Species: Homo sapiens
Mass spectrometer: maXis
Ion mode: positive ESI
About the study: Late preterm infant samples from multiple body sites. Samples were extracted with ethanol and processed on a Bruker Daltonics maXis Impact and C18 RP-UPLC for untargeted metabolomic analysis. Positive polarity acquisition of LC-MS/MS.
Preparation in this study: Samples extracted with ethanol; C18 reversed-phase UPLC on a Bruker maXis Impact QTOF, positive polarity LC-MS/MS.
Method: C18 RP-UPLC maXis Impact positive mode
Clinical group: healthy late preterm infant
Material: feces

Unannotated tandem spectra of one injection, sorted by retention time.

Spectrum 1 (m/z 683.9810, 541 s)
377.2179	0.21
333.1947	0.15
221.1409	0.16
188.1049	0.26
177.1134	0.65
166.0920	0.31
144.0787	0.40
133.0872	1.00
117.0930	0.13
89.0612	0.63

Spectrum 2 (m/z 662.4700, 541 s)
659.4764	0.14
377.2187	0.24
333.1922	0.15
221.1403	0.21
188.1049	0.24
177.1143	0.64
166.0919	0.41
144.0785	0.48
133.0876	1.00
89.0614	0.58

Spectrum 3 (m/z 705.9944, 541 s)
703.5021	0.21
365.1376	0.35
188.1054	0.34
184.0738	0.20
177.1141	0.64
166.0916	0.31
144.0788	0.44
133.0872	1.00
117.0917	0.27
89.0613	0.63

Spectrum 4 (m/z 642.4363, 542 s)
642.4357	1.00
377.2199	0.01
333.1944	0.01
221.1422	0.01
188.1067	0.01
177.1145	0.03
166.0929	0.02
144.0796	0.02
133.0878	0.04
89.0616	0.03

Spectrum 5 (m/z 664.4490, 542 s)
664.4496	1.00
377.2203	0.02
333.1931	0.01
210.1186	0.01
188.1057	0.02
177.1145	0.04
166.0920	0.02
144.0793	0.03
133.0875	0.05
89.0617	0.04

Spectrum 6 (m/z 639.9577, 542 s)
421.2456	0.16
377.2205	0.24
333.1930	0.17
221.1403	0.20
188.1061	0.24
177.1146	0.66
166.0927	0.34
144.0791	0.47
133.0881	1.00
89.0617	0.58

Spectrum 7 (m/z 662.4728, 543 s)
421.2455	0.14
377.2199	0.24
333.1929	0.15
221.1419	0.18
188.1052	0.23
177.1147	0.72
166.0929	0.32
144.0796	0.45
133.0881	1.00
89.0621	0.68

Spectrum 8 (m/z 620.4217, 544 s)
620.4210	1.00
558.0236	0.05
540.0134	0.15
477.9952	0.06
476.0001	0.03
455.9943	0.03
393.9760	0.02
177.1139	0.03
133.0879	0.04
89.0618	0.03

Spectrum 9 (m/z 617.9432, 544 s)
558.0244	0.36
540.0134	1.00
477.9956	0.35
476.0014	0.20
393.9748	0.18
177.1142	0.34
166.0927	0.21
144.0790	0.26
133.0878	0.58
89.0615	0.34

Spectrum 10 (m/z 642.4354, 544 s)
642.4348	1.00
421.2474	0.01
377.2193	0.01
333.1909	0.01
188.1060	0.01
177.1151	0.03
166.0922	0.02
144.0792	0.04
133.0882	0.05
89.0616	0.03

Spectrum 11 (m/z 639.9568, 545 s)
421.2495	0.18
377.2198	0.24
333.1912	0.17
221.1422	0.20
188.1067	0.24
177.1140	0.62
166.0925	0.40
144.0791	0.58
133.0879	1.00
89.0619	0.66

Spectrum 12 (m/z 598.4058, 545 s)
598.4057	1.00
421.2448	0.01
377.2171	0.01
333.1920	0.01
221.1410	0.01
177.1138	0.03
166.0915	0.02
144.0784	0.02
133.0875	0.04
89.0614	0.03

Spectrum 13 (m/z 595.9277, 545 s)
421.2424	0.14
377.2188	0.21
333.1902	0.17
221.1399	0.19
188.1055	0.19
177.1136	0.62
166.0918	0.37
144.0783	0.52
133.0873	1.00
89.0614	0.69

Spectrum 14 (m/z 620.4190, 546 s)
620.4192	1.00
558.0223	0.12
540.0115	0.33
477.9944	0.13
475.9983	0.06
455.9912	0.05
415.9762	0.04
413.9810	0.04
393.9741	0.06
133.0874	0.04

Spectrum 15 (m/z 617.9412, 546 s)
558.0217	0.37
540.0119	1.00
477.9940	0.39
475.9976	0.19
455.9926	0.17
415.9758	0.15
393.9738	0.16
177.1130	0.16
133.0869	0.22
89.0613	0.14

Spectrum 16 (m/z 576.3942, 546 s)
576.3920	1.00
569.3204	0.01
421.2449	0.01
377.2191	0.01
188.1053	0.01
177.1135	0.02
166.0930	0.01
144.0789	0.02
133.0871	0.04
89.0612	0.03

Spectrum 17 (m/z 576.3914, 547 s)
576.3909	1.00
569.3184	0.01
421.2439	0.01
377.2167	0.01
333.1915	0.01
177.1133	0.02
166.0914	0.01
144.0782	0.02
133.0870	0.04
89.0612	0.03

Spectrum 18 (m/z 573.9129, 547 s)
569.3190	0.19
421.2444	0.14
377.2181	0.23
221.1408	0.20
188.1043	0.22
177.1130	0.56
166.0907	0.26
144.0790	0.50
133.0868	1.00
89.0613	0.62

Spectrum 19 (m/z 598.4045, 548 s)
598.4038	1.00
421.2449	0.01
377.2182	0.01
333.1877	0.01
188.1041	0.01
177.1133	0.04
166.0922	0.02
144.0784	0.02
133.0865	0.03
89.0609	0.03

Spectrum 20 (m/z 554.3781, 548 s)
554.3776	1.00
525.2949	0.01
377.2180	0.01
333.1896	0.01
221.1410	0.01
177.1133	0.03
166.0912	0.01
144.0783	0.02
133.0870	0.04
89.0611	0.03

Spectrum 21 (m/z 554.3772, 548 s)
554.3774	1.00
525.2920	0.01
421.2449	0.01
377.2161	0.01
221.1391	0.01
177.1131	0.03
166.0910	0.01
144.0784	0.02
133.0868	0.04
89.0614	0.03

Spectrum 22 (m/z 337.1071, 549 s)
337.1088	1.00
335.1872	0.10

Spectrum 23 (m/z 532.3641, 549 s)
532.3639	1.00
525.2938	0.02
421.2455	0.01
377.2178	0.01
333.1902	0.01
177.1132	0.03
166.0905	0.01
144.0774	0.03
133.0872	0.04
89.0611	0.03

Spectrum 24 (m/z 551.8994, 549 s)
525.2911	0.18
421.2432	0.17
377.2160	0.22
333.1916	0.25
188.1059	0.21
177.1134	0.76
166.0922	0.29
144.0783	0.42
133.0872	1.00
89.0610	0.82

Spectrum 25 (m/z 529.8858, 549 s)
525.2932	0.35
377.2177	0.26
333.1913	0.20
221.1394	0.16
188.1059	0.16
177.1137	0.64
166.0922	0.24
144.0776	0.37
133.0867	1.00
89.0615	0.62

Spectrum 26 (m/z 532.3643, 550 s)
532.3636	1.00
525.2901	0.02
377.2178	0.01
333.1899	0.01
221.1395	0.01
177.1141	0.03
166.0913	0.01
144.0786	0.02
133.0865	0.05
89.0610	0.04

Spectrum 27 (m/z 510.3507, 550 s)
510.3506	1.00
481.2640	0.02
377.2173	0.01
333.1894	0.01
177.1140	0.03
166.0913	0.01
144.0786	0.03
133.0861	0.05
89.0611	0.03
85.1028	0.01

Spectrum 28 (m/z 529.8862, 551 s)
525.2915	0.31
421.2453	0.16
377.2188	0.26
333.1897	0.22
221.1398	0.21
177.1127	0.66
166.0911	0.19
144.0786	0.32
133.0865	1.00
89.0607	0.76

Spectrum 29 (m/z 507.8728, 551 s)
481.2652	0.30
377.2157	0.23
333.1913	0.17
221.1418	0.23
177.1132	0.66
166.0920	0.25
144.0790	0.48
133.0865	1.00
89.0614	0.83
85.1027	0.15

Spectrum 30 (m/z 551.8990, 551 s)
549.3810	0.15
421.2463	0.17
377.2185	0.19
221.1382	0.18
188.1056	0.18
177.1130	0.63
166.0917	0.27
144.0771	0.53
133.0866	1.00
89.0609	0.52

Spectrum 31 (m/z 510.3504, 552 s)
510.3509	1.00
508.5824	0.01
481.2670	0.02
377.2183	0.01
333.1902	0.01
221.1395	0.01
177.1126	0.03
144.0780	0.02
133.0869	0.04
89.0617	0.05

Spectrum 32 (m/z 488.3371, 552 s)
488.3375	1.00
485.8274	0.01
485.3313	0.01
481.2619	0.02
411.3723	0.02
177.1118	0.03
144.0757	0.01
133.0874	0.03
89.0605	0.04
85.1039	0.01

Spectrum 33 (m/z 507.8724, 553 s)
505.3517	0.31
481.2659	0.50
421.2430	0.23
377.2221	0.23
333.1875	0.25
221.1385	0.22
177.1145	0.61
144.0794	0.40
133.0861	1.00
89.0618	0.66

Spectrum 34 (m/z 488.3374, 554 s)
488.3382	1.00
481.2625	0.02
411.3645	0.03
235.1302	0.02
234.1194	0.03
233.1175	0.19
177.1117	0.04
144.0799	0.03
133.0862	0.05
89.0612	0.08

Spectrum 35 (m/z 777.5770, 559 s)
777.5759	1.00
776.0153	0.01
775.5547	0.01
775.5152	0.01
774.5054	0.01
598.5125	0.01
184.0739	0.04
177.1125	0.01
133.0856	0.01
89.0619	0.01

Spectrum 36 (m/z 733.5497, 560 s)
733.5496	0.65
185.0772	0.05
184.0744	1.00

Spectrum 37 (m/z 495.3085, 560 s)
495.3061	1.00
493.3858	0.03
336.8032	0.01

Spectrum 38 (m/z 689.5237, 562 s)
689.5225	1.00
687.9630	0.01
687.4599	0.02
686.9597	0.02
686.4600	0.02
297.0281	0.01
184.0746	0.01

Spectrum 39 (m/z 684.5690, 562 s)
682.5103	0.39
681.5213	0.41
667.5437	0.32
643.2944	1.00
367.1441	0.42
366.1426	0.69
365.1372	0.42
177.1138	0.60
133.0866	0.70
89.0600	0.67

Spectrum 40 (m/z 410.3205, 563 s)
203.1079	0.09
191.1090	0.18
189.0930	0.15
184.0746	0.07
152.0820	0.11
151.0760	1.00
150.0684	0.20
137.1335	0.09
109.1023	0.10
107.0880	0.09

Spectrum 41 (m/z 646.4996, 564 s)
646.4988	0.90
643.4578	0.08
643.2949	0.05
642.9376	0.04
338.1145	0.04
337.1064	1.00

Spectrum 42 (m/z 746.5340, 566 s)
679.4651	0.45
621.4220	0.75
563.3817	0.67
505.3362	0.98
447.2949	0.94
389.2535	1.00
233.1766	0.55
184.0735	0.75
175.1335	0.92
117.0920	1.00

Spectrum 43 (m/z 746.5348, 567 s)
679.4625	0.47
563.3815	0.73
505.3378	0.76
447.2946	0.81
389.2546	1.00
233.1753	0.47
184.0748	0.82
175.1338	0.77
157.1213	0.40
117.0920	0.96

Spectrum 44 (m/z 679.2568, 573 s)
677.4718	0.05
366.1427	0.26
365.1380	1.00
338.1109	0.09
337.1063	0.53
184.0744	0.15

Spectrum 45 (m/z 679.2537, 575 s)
677.4711	0.05
367.1433	0.05
366.1431	0.22
365.1377	1.00
338.1104	0.10
337.1066	0.50
184.0738	0.15

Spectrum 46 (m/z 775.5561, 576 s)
679.4620	0.59
621.4249	0.66
563.3807	0.47
505.3384	0.94
447.2960	0.88
389.2504	0.84
186.1235	0.31
175.1344	1.00
157.1225	0.37
117.0919	0.93

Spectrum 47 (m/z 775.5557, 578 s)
737.5050	0.52
679.4659	0.54
621.4218	0.50
563.3810	0.66
505.3369	0.82
447.2945	1.00
389.2522	0.79
233.1755	0.45
175.1333	0.75
117.0913	0.98

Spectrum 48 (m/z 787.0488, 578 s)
787.0482	1.00
785.5401	0.10
784.6071	0.04
783.5954	0.05
679.4645	0.04
505.3387	0.04
447.2947	0.05
389.2518	0.04
184.0740	0.37
117.0915	0.05

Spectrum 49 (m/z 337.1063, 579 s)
337.1064	1.00
335.1861	0.09

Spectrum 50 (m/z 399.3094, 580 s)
399.3104	1.00
397.4607	0.07
396.4604	0.13
379.3137	0.05
163.0769	0.05

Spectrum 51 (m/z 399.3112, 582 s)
399.3114	1.00
397.4670	0.05
396.4565	0.11
149.9867	0.04
137.0605	0.06
133.9757	0.04
116.9724	0.05
115.9663	0.05

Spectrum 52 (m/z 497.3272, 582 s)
497.3271	1.00
495.5708	0.14
495.4119	0.05
494.5704	0.15
426.8027	0.10
381.8034	0.06
336.8036	0.08
318.7945	0.05
184.0722	0.05
104.1107	0.04

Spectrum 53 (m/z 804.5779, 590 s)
679.4633	0.62
621.4215	0.60
563.3809	0.62
505.3358	0.72
447.2955	0.88
389.2525	0.65
233.1758	0.54
186.1240	0.41
175.1341	0.81
117.0919	1.00

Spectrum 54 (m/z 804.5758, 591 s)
679.4649	0.51
621.4224	0.66
563.3804	0.71
505.3376	0.76
447.2961	0.88
389.2521	0.69
233.1763	0.59
186.1252	0.45
175.1339	0.98
117.0913	1.00

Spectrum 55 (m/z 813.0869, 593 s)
679.4675	0.67
621.4210	0.77
563.3798	0.55
505.3379	0.77
447.2947	0.79
233.1741	0.56
186.1255	0.52
175.1330	0.70
157.1044	0.57
117.0913	1.00

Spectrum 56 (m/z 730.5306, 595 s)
563.3814	0.17
233.1764	0.21
184.0738	1.00
175.1335	0.35
166.1288	0.24
157.1232	0.25
137.1070	0.15
117.0920	0.24
108.0863	0.40
87.0437	0.16

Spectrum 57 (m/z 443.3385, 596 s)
443.3347	1.00
389.1736	0.13
333.1077	0.05
315.0986	0.05
259.0331	0.08
179.0666	0.06
149.1354	0.04
139.0761	0.04
137.0621	0.04
109.1029	0.05

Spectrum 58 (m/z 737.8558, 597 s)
735.5041	0.16
525.3488	0.18
505.3322	0.16
496.3348	0.23
467.3109	0.27
447.2949	0.22
438.2892	0.23
409.2700	0.17
184.0742	1.00
117.0911	0.17

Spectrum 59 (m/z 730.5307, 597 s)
447.2959	0.32
233.1740	0.23
184.0745	1.00
175.1331	0.34
166.1274	0.29
157.1221	0.38
137.1078	0.41
117.0914	0.56
108.0872	0.62
87.0446	0.23

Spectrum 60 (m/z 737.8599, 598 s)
563.3801	0.24
525.3494	0.25
505.3398	0.32
467.3118	0.36
447.2934	0.26
438.2897	0.41
380.2480	0.33
184.0732	1.00
175.1338	0.25
117.0914	0.28
